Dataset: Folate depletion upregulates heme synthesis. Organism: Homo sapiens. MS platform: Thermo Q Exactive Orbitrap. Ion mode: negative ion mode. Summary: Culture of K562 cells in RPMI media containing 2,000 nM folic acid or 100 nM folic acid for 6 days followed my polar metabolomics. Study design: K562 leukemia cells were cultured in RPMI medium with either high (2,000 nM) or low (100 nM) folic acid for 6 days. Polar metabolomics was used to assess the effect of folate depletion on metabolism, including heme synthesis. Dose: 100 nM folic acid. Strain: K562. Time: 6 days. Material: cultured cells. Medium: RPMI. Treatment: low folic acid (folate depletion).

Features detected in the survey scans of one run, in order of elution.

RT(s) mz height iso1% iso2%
1136 189.009 1.2e5 - -
1136 262.907 1.1e5 - -
1136 229.025 1.1e5 - -
1136 409.867 1.1e5 - -
1136 335.397 1.0e5 - -
1136 527.829 1.0e5 - -
1136 416.899 9.8e4 - -
1136 70.313 8.5e4 - -
1136 356.884 8.0e4 - -
1139 188.930 5.4e5 - -
1139 633.296 4.7e5 - -
1139 228.920 4.4e5 - -
1139 295.405 4.0e5 - -
1139 122.963 3.3e5 - -
1139 825.229 2.9e5 - -
1139 294.886 2.5e5 - -
1139 334.875 2.4e5 - -
1139 389.877 2.3e5 - -
1139 931.192 2.0e5 - -
1139 845.228 2.0e5 - -
1139 256.926 1.9e5 - -
1139 228.916 1.5e5 - -
1139 400.903 1.0e5 - -
1139 684.779 8.9e4 - -
1139 294.926 8.7e4 - -
1139 790.075 8.2e4 - -
1139 515.830 8.0e4 - -
1140 400.846 2.3e5 - -
1141 277.924 7.3e5 - -
1141 758.757 7.2e5 - -
1141 484.850 6.0e5 11 -
1141 864.722 5.9e5 - -
1141 666.281 5.4e5 54 -
1141 983.675 4.4e5 - -
1141 754.086 4.2e5 - -
1141 82.975 4.2e5 - -
1141 767.416 4.0e5 - -
1141 719.265 4.0e5 136 -
1141 124.972 3.9e5 - -
1141 739.261 3.8e5 89 -
1141 202.952 3.4e5 - -
1141 237.932 3.4e5 - -
1141 188.946 3.2e5 - -
1141 792.244 3.0e5 - -
1141 838.061 3.0e5 - -
1141 803.072 2.4e5 - -
1141 124.001 2.2e5 - -
1141 966.015 1.9e5 - -
1141 878.213 1.8e5 - -
1141 527.330 1.6e5 - -
1141 449.860 1.4e5 - -
1141 951.193 1.3e5 - -
1141 648.119 1.2e5 - -
1141 314.918 9.6e4 - -
1141 103.411 9.6e4 - -
1141 439.862 9.5e4 - -
1141 82.086 9.3e4 - -
1141 333.898 9.3e4 - -
1141 85.751 9.0e4 - -
1141 387.879 8.6e4 - -
1141 661.450 8.4e4 - -
1141 590.816 7.6e4 - -
1142 454.351 1.6e5 68 -
1142 364.873 1.1e5 - -
1142 538.819 7.7e4 - -
1143 80.012 7.1e5 - -
1143 908.709 6.2e5 - -
1143 970.685 5.2e5 - -
1143 560.316 4.8e5 46 -
1143 802.739 4.7e5 - -
1143 613.300 4.4e5 - -
1143 950.690 4.1e5 - -
1143 686.279 3.9e5 63 -
1143 580.312 3.5e5 - -
1143 772.248 3.4e5 73 -
1143 732.094 3.4e5 - -
1143 480.852 2.9e5 - -
1143 944.025 2.3e5 - -
1143 91.639 2.1e5 - -
1143 91.637 1.8e5 - -
1143 362.891 1.6e5 - -
1143 122.974 1.6e5 - -
1143 440.828 1.5e5 - -
1143 683.777 1.5e5 - -
1143 79.865 1.3e5 - -
1143 100.001 1.3e5 - -
1143 979.344 1.1e5 - -
1143 103.413 1.0e5 - -
1143 79.864 1.0e5 - -
1143 419.866 9.6e4 - -
1143 73.977 9.0e4 - -
1143 462.849 8.9e4 - -
1143 315.401 8.9e4 - -
1143 556.806 8.4e4 - -
1143 246.898 8.0e4 - -
1143 229.022 7.2e4 - -
1144 508.836 3.7e5 - -
1144 402.884 8.2e4 - -
1145 442.864 6.0e5 - -
1145 188.948 5.6e5 - -
1145 188.932 5.6e5 - -
1145 123.971 4.5e5 - -
1145 171.960 4.0e5 - -
1145 683.442 3.5e5 - -
1145 228.941 3.3e5 - -
1145 122.972 3.2e5 - -
1145 270.942 1.8e5 - -
1145 898.208 1.7e5 - -
1145 450.841 1.3e5 - -
1145 838.395 1.3e5 - -
1145 697.107 1.3e5 - -
1145 291.895 1.1e5 - -
1145 73.978 9.4e4 - -
1145 418.866 9.3e4 - -
1145 376.907 9.2e4 - -
1145 286.890 7.4e4 - -
1145 315.902 7.4e4 - -
1145 312.903 7.2e4 - -
1146 478.857 1.2e5 - -
1146 310.934 1.1e5 - -
1146 667.284 7.7e4 - -
1147 873.381 3.4e5 - -
1147 246.942 2.9e5 - -
1147 343.896 2.7e5 - -
1147 696.773 2.3e5 - -
1147 580.813 2.2e5 - -
1147 269.927 1.9e5 - -
1147 372.893 1.8e5 - -
1147 792.745 1.7e5 - -
1147 386.881 1.5e5 - -
1147 270.928 1.2e5 - -
1147 303.902 1.2e5 - -
1147 434.843 1.1e5 - -
1147 400.903 1.0e5 - -
1147 168.961 9.4e4 - -
1147 417.855 9.1e4 - -
1147 293.919 8.7e4 - -
1149 228.943 4.7e5 - -
1149 294.921 2.7e5 - -
1149 895.371 2.5e5 - -
1149 294.917 2.3e5 - -
1149 334.912 1.8e5 - -
1149 306.921 1.8e5 - -
1149 222.915 1.7e5 - -
1149 344.877 1.6e5 - -
1149 313.917 1.4e5 - -
1149 873.716 1.3e5 - -
1149 246.929 1.3e5 - -
1149 336.889 1.1e5 - -
1149 719.432 8.4e4 - -
1149 141.981 8.1e4 - -
1149 568.813 7.2e4 - -
1150 394.851 8.5e4 - -
1150 334.879 8.1e4 - -
1151 122.963 2.5e5 - -
1151 154.947 1.4e5 - -
1151 328.879 1.3e5 - -
1151 397.859 1.2e5 - -
1151 489.853 9.7e4 - -
1153 180.958 1.4e5 - -
1153 232.924 9.7e4 - -
1153 220.179 9.6e4 - -
1153 767.751 8.4e4 - -
1153 979.346 8.3e4 - -
1156 860.385 1.0e5 - -
1156 966.015 1.0e5 - -
1158 200.957 1.6e5 - -
1158 134.985 1.2e5 - -
1158 140.966 8.7e4 - -
1160 122.973 1.1e5 - -
1164 156.943 1.5e5 - -
1167 673.769 1.4e5 - -
1167 693.764 1.2e5 26 -
1167 746.746 1.1e5 - -
1167 726.750 9.8e4 - -
1167 799.729 9.0e4 49 -
1167 832.714 7.6e4 - -
1168 640.781 1.0e5 19 -
1168 620.785 9.8e4 - -
1168 567.802 8.0e4 - -
1169 408.855 2.4e5 12 -
1169 628.772 2.0e5 - -
1169 840.704 1.9e5 - -
1169 522.805 1.7e5 - -
1169 375.869 1.5e5 - -
1169 355.873 1.5e5 - -
1169 562.799 9.7e4 - -
1169 681.755 9.2e4 - -
1169 648.767 8.2e4 24 -
1170 416.842 4.9e5 9 4
1170 350.870 4.3e5 5 6
1170 456.834 2.3e5 9 6
1171 310.877 6.4e5 4 6
1171 472.808 1.9e5 - -
1171 644.745 1.6e5 - -
1171 538.779 1.1e5 - -
1171 424.829 8.9e4 - -
1172 432.816 3.3e5 - -
1172 660.719 8.6e4 - -
1173 366.844 3.1e5 - -
